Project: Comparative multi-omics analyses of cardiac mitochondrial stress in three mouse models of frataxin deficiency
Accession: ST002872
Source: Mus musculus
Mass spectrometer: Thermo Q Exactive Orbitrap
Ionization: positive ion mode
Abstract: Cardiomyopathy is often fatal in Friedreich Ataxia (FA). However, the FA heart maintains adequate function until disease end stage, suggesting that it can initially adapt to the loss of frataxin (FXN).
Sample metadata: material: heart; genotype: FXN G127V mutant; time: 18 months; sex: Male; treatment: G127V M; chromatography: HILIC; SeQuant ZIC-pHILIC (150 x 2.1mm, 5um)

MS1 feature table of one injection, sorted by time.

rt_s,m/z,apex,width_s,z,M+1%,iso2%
716,295.150,4.2e4,26,-,-,-
716,122.086,3.4e4,18,-,-,-
717,205.082,1.1e5,24,-,-,-
717,470.144,6.5e4,20,-,-,-
717,562.096,6.3e4,12,-,-,-
717,290.146,6.2e4,12,-,-,-
717,542.067,6.0e4,14,-,-,-
717,284.086,4.7e4,12,-,-,-
717,276.994,4.2e4,17,-,-,-
717,247.140,4.0e4,15,-,-,-
717,443.060,2.4e4,5,-,-,-
719,388.998,2.5e5,15,-,-,-
719,219.134,2.1e5,14,-,-,-
719,292.103,1.9e5,9,-,-,-
719,306.059,1.6e5,13,-,-,-
719,382.982,1.1e5,15,-,-,-
719,173.012,5.1e4,11,-,-,-
719,404.962,5.0e4,14,-,-,-
719,582.996,3.8e4,8,-,-,-
719,282.035,3.7e4,10,-,-,-
719,258.012,3.5e4,11,-,-,-
719,173.092,3.5e4,24,-,-,-
719,122.077,3.1e4,112,-,-,-
719,421.077,2.5e4,9,-,-,-
719,142.061,2.5e4,17,-,-,-
720,252.073,2.6e5,9,-,-,-
720,194.103,1.3e5,31,-,-,-
720,470.048,5.4e4,15,-,-,-
720,154.061,4.4e4,357,-,-,-
720,232.037,3.5e4,20,-,-,-
720,539.015,2.9e4,11,-,-,-
720,319.125,2.7e4,8,-,-,-
721,202.071,2.3e5,10,-,-,-
721,260.053,1.3e5,13,-,-,-
721,293.021,8.2e4,17,-,-,-
721,250.998,4.6e4,15,-,-,-
721,368.993,4.4e4,13,-,-,-
721,133.076,3.5e4,202,-,-,-
721,164.092,3.2e4,281,-,-,-
721,181.037,3.1e4,5,-,-,-
